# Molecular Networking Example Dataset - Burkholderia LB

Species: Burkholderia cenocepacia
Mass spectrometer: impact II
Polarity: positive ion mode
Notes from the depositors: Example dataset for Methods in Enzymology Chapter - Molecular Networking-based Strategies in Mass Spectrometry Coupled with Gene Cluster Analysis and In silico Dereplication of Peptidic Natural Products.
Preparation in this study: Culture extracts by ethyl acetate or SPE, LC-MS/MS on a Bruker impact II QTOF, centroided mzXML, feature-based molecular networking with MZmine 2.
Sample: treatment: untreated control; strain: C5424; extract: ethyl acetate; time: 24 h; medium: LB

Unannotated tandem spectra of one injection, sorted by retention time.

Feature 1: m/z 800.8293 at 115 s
280.096 100
345.075 5
410.154 10
540.211 21

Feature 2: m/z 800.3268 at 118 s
280.097 100
410.155 10
540.212 20

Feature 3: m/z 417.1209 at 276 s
70.064 4
247.053 36
292.074 38
417.122 100

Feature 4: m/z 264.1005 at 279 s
91.054 12
120.080 12
142.040 9
160.050 9
182.049 16
217.075 14
262.097 35
264.101 100

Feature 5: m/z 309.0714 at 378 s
97.075 4
261.068 28
279.026 27
309.072 100

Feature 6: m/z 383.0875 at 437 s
123.042 5
169.076 100
215.019 24
383.088 10

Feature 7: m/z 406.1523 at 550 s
105.069 100
119.049 24
121.064 45
286.095 20

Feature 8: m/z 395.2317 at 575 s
275.173 11
302.186 38
376.259 100
395.233 76

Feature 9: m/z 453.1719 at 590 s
72.080 2
281.098 35
367.136 10
453.172 100

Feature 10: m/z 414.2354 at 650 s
119.085 56
135.080 4
396.226 19
414.235 100

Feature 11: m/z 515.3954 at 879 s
85.101 5
112.027 26
131.001 13
223.048 21
231.142 37
295.194 18
313.205 13
350.257 100
387.240 18
515.395 32

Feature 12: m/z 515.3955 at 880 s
85.101 5
112.028 23
131.001 11
223.048 21
231.143 37
240.148 4
295.194 18
313.205 11
350.258 100
387.242 15
515.396 29

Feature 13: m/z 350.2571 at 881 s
95.085 5
112.028 19
131.001 39
231.143 9
295.194 36
313.205 20
350.258 100

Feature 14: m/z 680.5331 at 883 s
231.143 16
350.258 75
353.266 100
387.242 4
515.395 37

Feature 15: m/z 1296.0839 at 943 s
637.307 7
659.288 100
660.292 37
974.936 5
977.941 13
1293.585 24
1294.087 14

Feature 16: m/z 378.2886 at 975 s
131.001 43
223.049 10
323.225 35
341.236 26
378.288 100

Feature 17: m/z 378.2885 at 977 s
95.086 8
131.001 46
223.050 14
323.226 29
341.237 21
378.289 100

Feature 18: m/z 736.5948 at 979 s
245.158 5
378.289 39
381.298 100
557.443 26

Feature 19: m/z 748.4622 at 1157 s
91.054 5
119.085 100
731.439 17

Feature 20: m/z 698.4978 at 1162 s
91.054 5
119.085 100
653.441 12
698.499 22

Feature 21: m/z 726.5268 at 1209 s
91.054 5
119.085 100
681.475 11
726.533 30

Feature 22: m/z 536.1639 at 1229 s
147.065 56
149.044 41
221.084 11
223.063 7
281.051 100
299.061 64
326.967 16
341.019 5
344.976 11
415.037 9
503.108 21
519.139 15
536.165 13

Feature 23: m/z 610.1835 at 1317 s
73.046 60
147.065 31
149.044 20
167.055 4
221.084 54
239.094 21
266.999 45
281.051 38
285.010 31
299.062 24
326.966 7
355.070 100
371.102 4
400.986 15
418.995 6
610.185 72

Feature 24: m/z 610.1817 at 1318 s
73.046 76
147.065 46
149.045 29
207.032 6
221.084 65
239.095 20
266.999 58
281.051 52
285.010 33
299.062 25
326.966 9
344.977 5
355.070 100
371.101 5
400.985 19
415.037 4
418.996 6
577.126 4
610.185 66
